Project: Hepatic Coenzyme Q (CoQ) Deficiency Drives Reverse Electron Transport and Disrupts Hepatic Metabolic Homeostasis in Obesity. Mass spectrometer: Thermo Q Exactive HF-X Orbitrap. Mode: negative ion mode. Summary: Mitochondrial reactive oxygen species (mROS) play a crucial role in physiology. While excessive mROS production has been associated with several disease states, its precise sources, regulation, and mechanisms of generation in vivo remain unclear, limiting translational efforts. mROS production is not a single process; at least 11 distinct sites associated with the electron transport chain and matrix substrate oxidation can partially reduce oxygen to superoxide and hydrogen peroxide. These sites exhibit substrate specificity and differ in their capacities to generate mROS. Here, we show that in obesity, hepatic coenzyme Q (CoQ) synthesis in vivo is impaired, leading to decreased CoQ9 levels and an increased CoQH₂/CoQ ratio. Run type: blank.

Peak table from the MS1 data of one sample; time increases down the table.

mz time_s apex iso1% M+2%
237.950 931 9.0e3 - -
218.922 931 8.9e3 - -
196.905 933 3.2e4 - -
178.841 933 1.6e4 - -
333.858 933 1.4e4 - -
82.041 933 1.2e4 - -
178.973 934 1.1e4 - -
253.217 934 8.9e3 - -
175.035 934 8.8e3 - -
96.960 936 3.9e4 - -
421.002 936 3.6e4 - -
251.838 936 1.1e4 - -
159.103 936 9.9e3 - -
135.030 936 8.5e3 - -
172.917 937 3.3e4 - -
175.061 937 1.7e4 - -
185.118 937 1.1e4 - -
71.014 937 9.6e3 - -
97.041 937 8.4e3 - -
293.176 939 4.5e4 - -
133.014 939 2.4e4 - -
214.969 939 1.9e4 - -
95.014 939 1.0e4 - -
111.009 939 9.6e3 - -
192.955 940 1.9e4 - -
241.145 940 1.4e4 - -
228.005 940 1.0e4 - -
296.931 940 8.2e3 - -
78.959 941 2.5e4 - -
187.061 941 1.9e4 - -
516.935 941 1.2e4 - -
281.151 941 9.3e3 - -
87.045 943 5.8e4 - -
94.997 943 2.3e4 - -
171.067 943 1.7e4 - -
185.046 943 9.8e3 - -
172.916 944 4.3e4 - -
167.984 944 4.0e4 - -
159.066 944 1.9e4 - -
270.889 944 1.6e4 - -
179.984 944 1.3e4 - -
148.973 944 1.2e4 - -
203.093 944 1.1e4 - -
280.998 944 8.9e3 - -
245.961 944 8.3e3 - -
270.926 945 3.8e4 - -
173.962 945 3.4e4 - -
143.071 945 3.3e4 - -
168.981 945 2.6e4 - -
192.949 945 2.2e4 - -
157.051 945 1.9e4 - -
288.909 945 1.8e4 - -
122.022 945 1.5e4 - -
392.922 945 1.4e4 - -
189.077 945 1.4e4 - -
87.009 945 1.3e4 - -
330.947 945 1.3e4 - -
335.938 945 1.2e4 - -
246.958 945 1.2e4 - -
91.030 945 1.1e4 - -
281.960 945 1.1e4 - -
195.051 945 9.1e3 - -
262.955 945 9.0e3 - -
83.036 945 8.4e3 - -
154.966 945 8.3e3 - -
286.916 945 8.0e3 - -
135.971 945 7.3e3 - -
77.970 947 4.2e4 - -
134.047 947 9.5e3 - -
121.014 948 2.0e4 - -
154.912 948 1.0e4 - -
213.186 948 9.8e3 - -
172.917 950 3.9e4 - -
221.082 950 2.8e4 - -
144.067 950 1.4e4 - -
225.796 950 1.3e4 - -
368.977 950 1.3e4 - -
136.991 951 4.4e4 - -
144.976 951 4.3e4 - -
250.982 951 3.9e4 - -
172.875 951 2.3e4 - -
184.994 951 2.2e4 - -
226.951 951 2.2e4 - -
316.982 951 1.8e4 - -
186.077 951 1.7e4 - -
131.071 951 1.4e4 - -
256.958 951 1.4e4 - -
316.928 951 1.4e4 - -
355.978 951 1.3e4 - -
173.046 951 1.2e4 - -
364.873 951 1.1e4 - -
95.014 951 1.1e4 - -
116.934 951 1.1e4 - -
134.986 951 9.7e3 - -
173.118 951 9.5e3 - -
183.103 951 9.3e3 - -
222.030 951 8.8e3 - -
96.009 951 8.7e3 - -
298.913 951 8.6e3 - -
257.016 952 5.5e4 - -
